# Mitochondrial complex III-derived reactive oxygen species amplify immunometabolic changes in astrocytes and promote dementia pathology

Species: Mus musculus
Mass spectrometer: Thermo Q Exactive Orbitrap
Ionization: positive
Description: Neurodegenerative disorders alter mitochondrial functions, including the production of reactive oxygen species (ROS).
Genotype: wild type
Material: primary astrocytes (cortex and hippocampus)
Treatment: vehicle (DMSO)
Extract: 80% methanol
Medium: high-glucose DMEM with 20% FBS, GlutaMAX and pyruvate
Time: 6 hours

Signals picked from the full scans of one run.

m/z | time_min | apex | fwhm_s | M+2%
566.321 | 2.13 | 5.1e4 | 16 | -
359.163 | 2.13 | 4.8e4 | 11 | -
273.168 | 2.13 | 3.9e4 | 11 | -
508.375 | 2.15 | 1.9e5 | 22 | -
127.111 | 2.15 | 4.2e4 | 27 | -
318.299 | 2.15 | 4.1e4 | 21 | -
538.386 | 2.15 | 3.8e4 | 22 | -
144.138 | 2.15 | 3.7e4 | 54 | -
520.332 | 2.17 | 5.1e5 | 14 | -
216.195 | 2.17 | 9.7e4 | 13 | -
237.169 | 2.17 | 4.6e4 | 8 | -
414.357 | 2.17 | 4.3e4 | 20 | -
267.195 | 2.17 | 4.0e4 | 14 | -
337.234 | 2.17 | 4.0e4 | 13 | -
315.252 | 2.17 | 3.7e4 | 15 | -
546.353 | 2.19 | 3.3e5 | 24 | -
332.330 | 2.19 | 2.4e5 | 25 | -
568.338 | 2.19 | 1.2e5 | 23 | -
424.341 | 2.19 | 9.9e4 | 21 | -
434.338 | 2.19 | 7.0e4 | 21 | -
302.232 | 2.19 | 6.3e4 | 11 | -
436.253 | 2.19 | 5.4e4 | 14 | -
290.268 | 2.19 | 5.3e4 | 23 | -
285.205 | 2.19 | 4.6e4 | 11 | -
234.148 | 2.19 | 4.5e4 | 14 | -
204.138 | 2.19 | 4.0e4 | 14 | -
402.347 | 2.19 | 3.9e4 | 22 | -
464.313 | 2.21 | 1.0e5 | 22 | -
396.310 | 2.21 | 8.5e4 | 20 | -
495.363 | 2.21 | 4.1e4 | 24 | -
518.321 | 2.23 | 4.1e5 | 20 | -
480.344 | 2.23 | 2.8e5 | 21 | -
510.355 | 2.23 | 2.0e5 | 23 | -
508.339 | 2.23 | 1.1e5 | 20 | -
297.242 | 2.23 | 5.5e4 | 27 | -
534.294 | 2.23 | 4.2e4 | 18 | -
432.279 | 2.25 | 4.4e5 | 13 | -
193.143 | 2.25 | 2.2e5 | 11 | -
274.273 | 2.25 | 1.6e5 | 23 | -
394.294 | 2.25 | 1.5e5 | 19 | -
369.078 | 2.25 | 1.3e5 | 14 | -
210.170 | 2.25 | 6.2e4 | 9 | -
386.326 | 2.25 | 5.8e4 | 20 | -
90.091 | 2.25 | 5.6e4 | 39 | -
516.305 | 2.25 | 5.1e4 | 17 | -
494.323 | 2.28 | 5.1e5 | 22 | -
388.253 | 2.28 | 3.5e5 | 13 | -
466.328 | 2.28 | 1.5e5 | 24 | -
218.128 | 2.28 | 7.7e4 | 11 | -
230.247 | 2.28 | 6.8e4 | 17 | -
272.258 | 2.28 | 5.4e4 | 33 | -
502.292 | 2.28 | 5.3e4 | 22 | -
215.125 | 2.28 | 4.0e4 | 8 | -
372.310 | 2.30 | 3.2e5 | 19 | -
203.139 | 2.30 | 8.8e4 | 11 | -
482.360 | 2.30 | 7.1e4 | 22 | -
223.153 | 2.30 | 4.4e4 | 11 | -
344.227 | 2.34 | 3.5e5 | 12 | -
304.299 | 2.34 | 1.0e5 | 26 | -
480.308 | 2.34 | 7.0e4 | 24 | -
327.200 | 2.34 | 4.1e4 | 12 | -
370.294 | 2.36 | 2.5e5 | 21 | -
482.323 | 2.36 | 1.9e5 | 24 | -
100.112 | 2.36 | 9.1e4 | 31 | -
442.352 | 2.36 | 7.1e4 | 22 | -
84.057 | 2.36 | 4.8e4 | 15 | -
207.081 | 2.36 | 4.4e4 | 35 | -
282.278 | 2.36 | 4.2e4 | 28 | -
300.289 | 2.38 | 1.4e5 | 27 | -
438.297 | 2.38 | 1.1e5 | 24 | -
368.279 | 2.38 | 5.2e4 | 19 | -
328.175 | 2.38 | 4.7e4 | 16 | -
269.210 | 2.38 | 4.6e4 | 18 | -
438.320 | 2.38 | 4.3e4 | 18 | -
300.201 | 2.40 | 4.1e5 | 10 | -
468.308 | 2.40 | 2.4e5 | 19 | -
283.174 | 2.40 | 1.4e5 | 12 | -
246.242 | 2.40 | 8.1e4 | 19 | -
416.336 | 2.40 | 4.7e4 | 22 | -
298.273 | 2.40 | 4.1e4 | 27 | -
279.091 | 2.43 | 3.8e4 | 16 | -
209.138 | 2.45 | 5.1e4 | 12 | -
454.292 | 2.47 | 6.2e4 | 27 | -
179.128 | 2.47 | 5.2e4 | 14 | -
318.278 | 2.47 | 4.9e4 | 22 | -
344.279 | 2.49 | 1.3e5 | 17 | -
272.131 | 2.49 | 1.0e5 | 14 | -
104.107 | 2.49 | 7.2e4 | 44 | -
342.263 | 2.49 | 5.4e4 | 20 | -
239.148 | 2.51 | 4.0e5 | 11 | 5
256.175 | 2.51 | 2.8e5 | 11 | -
414.320 | 2.51 | 7.1e4 | 22 | -
84.057 | 2.51 | 4.1e4 | 24 | -
100.075 | 2.56 | 2.8e5 | 20 | -
192.159 | 2.58 | 5.9e4 | 14 | -
331.204 | 2.60 | 1.5e5 | 16 | -
144.048 | 2.60 | 8.6e4 | 9 | -
316.175 | 2.60 | 5.9e4 | 15 | -
135.080 | 2.60 | 3.9e4 | 13 | -
299.148 | 2.62 | 1.8e5 | 15 | -
321.130 | 2.62 | 1.4e5 | 13 | -
165.075 | 2.62 | 3.8e4 | 13 | -
265.111 | 2.64 | 9.3e4 | 15 | -
174.149 | 2.64 | 5.3e4 | 17 | -
517.330 | 2.67 | 2.8e5 | 20 | -
212.149 | 2.67 | 1.2e5 | 11 | -
500.303 | 2.67 | 1.0e5 | 20 | -
217.104 | 2.67 | 8.6e4 | 11 | -
522.286 | 2.67 | 7.8e4 | 19 | -
482.293 | 2.67 | 7.1e4 | 19 | -
240.180 | 2.67 | 5.0e4 | 11 | -
348.325 | 2.67 | 4.4e4 | 32 | -
544.267 | 2.67 | 4.3e4 | 16 | -
386.289 | 2.69 | 1.2e5 | 21 | -
464.282 | 2.69 | 1.2e5 | 19 | -
388.305 | 2.71 | 6.3e4 | 20 | -
207.081 | 2.71 | 5.2e4 | 17 | -
316.247 | 2.71 | 5.0e4 | 16 | -
172.096 | 2.73 | 6.9e4 | 13 | -
222.052 | 2.73 | 6.4e4 | 8 | -
138.091 | 2.73 | 5.8e4 | 15 | -
239.079 | 2.75 | 1.1e5 | 9 | -
198.052 | 2.75 | 9.0e4 | 8 | -
181.025 | 2.75 | 5.8e4 | 8 | -
314.232 | 2.78 | 4.0e4 | 16 | -
353.047 | 2.80 | 9.3e4 | 11 | -
190.143 | 2.82 | 7.8e4 | 13 | -
384.273 | 2.82 | 4.8e4 | 19 | -
320.294 | 2.87 | 2.3e5 | 21 | -
130.086 | 2.89 | 2.7e5 | 12 | -
360.273 | 2.89 | 1.4e5 | 9 | -
226.180 | 2.91 | 5.1e5 | 7 | -
168.123 | 2.91 | 2.4e5 | 5 | -
266.172 | 2.91 | 2.1e5 | 7 | -
288.216 | 2.91 | 1.8e5 | 7 | -
302.243 | 2.91 | 1.6e5 | 7 | -
173.078 | 2.91 | 1.4e5 | 5 | -
358.258 | 2.91 | 1.1e5 | 8 | -
245.185 | 2.91 | 1.1e5 | 7 | -
169.133 | 2.91 | 5.4e4 | 9 | -
300.216 | 2.91 | 4.0e4 | 7 | -
450.320 | 2.93 | 1.9e5 | 12 | -
129.102 | 2.93 | 1.3e5 | 40 | -
432.310 | 2.93 | 1.3e5 | 11 | -
286.201 | 2.93 | 1.0e5 | 7 | -
467.347 | 2.93 | 8.9e4 | 11 | -
414.299 | 2.93 | 6.7e4 | 13 | -
472.302 | 2.93 | 5.7e4 | 13 | -
176.128 | 2.93 | 4.4e4 | 4 | -
161.092 | 2.93 | 3.9e4 | 7 | -
332.242 | 2.96 | 1.5e5 | 11 | -
239.138 | 2.96 | 1.2e5 | 157 | -
274.201 | 2.98 | 7.6e4 | 13 | -
193.002 | 3.00 | 1.1e5 | 77 | -
207.017 | 3.00 | 5.5e4 | 77 | -
178.986 | 3.00 | 3.8e4 | 37 | -
330.227 | 3.00 | 3.7e4 | 19 | -
214.983 | 3.02 | 5.7e4 | 54 | -
100.039 | 3.02 | 5.4e4 | 66 | -
194.997 | 3.02 | 4.0e4 | 75 | -
298.096 | 3.13 | 2.1e5 | 30 | -
81.025 | 3.13 | 8.6e4 | 6 | -
226.049 | 3.13 | 5.2e4 | 23 | -
533.324 | 3.13 | 4.3e4 | 32 | -
185.023 | 3.15 | 1.5e5 | 22 | -
306.919 | 3.15 | 5.0e4 | 14 | -
243.064 | 3.17 | 1.0e5 | 22 | -
124.964 | 3.17 | 7.0e4 | 20 | -
184.060 | 3.17 | 6.9e4 | 20 | -
81.025 | 3.19 | 1.2e5 | 4 | -
226.939 | 3.19 | 9.8e4 | 15 | -
286.947 | 3.19 | 4.9e4 | 15 | -
203.038 | 3.19 | 4.2e4 | 15 | -
157.035 | 3.21 | 4.4e5 | 15 | 9
245.971 | 3.21 | 8.5e4 | 17 | -
204.035 | 3.21 | 6.3e4 | 18 | -
101.071 | 3.24 | 3.2e5 | 10 | -
158.092 | 3.24 | 5.2e4 | 222 | -
239.025 | 3.24 | 4.2e4 | 13 | -
202.038 | 3.26 | 4.1e5 | 20 | -
96.048 | 3.26 | 1.2e5 | 21 | -
225.999 | 3.26 | 6.6e4 | 24 | -
123.050 | 3.26 | 4.7e4 | 8 | -
117.102 | 3.26 | 3.8e4 | 150 | -
80.020 | 3.28 | 5.0e5 | 23 | -
266.975 | 3.28 | 6.0e4 | 26 | -
79.019 | 3.32 | 4.3e5 | 16 | -
107.967 | 3.32 | 6.6e4 | 121 | -
123.060 | 3.34 | 8.2e4 | 21 | -
124.052 | 3.34 | 7.4e4 | 10 | -
79.015 | 3.34 | 5.9e4 | 6 | -
79.024 | 3.36 | 1.6e5 | 18 | -
164.082 | 3.36 | 6.6e4 | 23 | -
80.027 | 3.36 | 5.9e4 | 15 | -
143.081 | 3.36 | 4.6e4 | 250 | -
79.024 | 3.38 | 3.2e5 | 13 | -
79.029 | 3.41 | 1.9e5 | 5 | -
94.032 | 3.41 | 1.6e5 | 48 | -
124.052 | 3.41 | 7.9e4 | 13 | -
79.026 | 3.41 | 7.0e4 | 14 | -
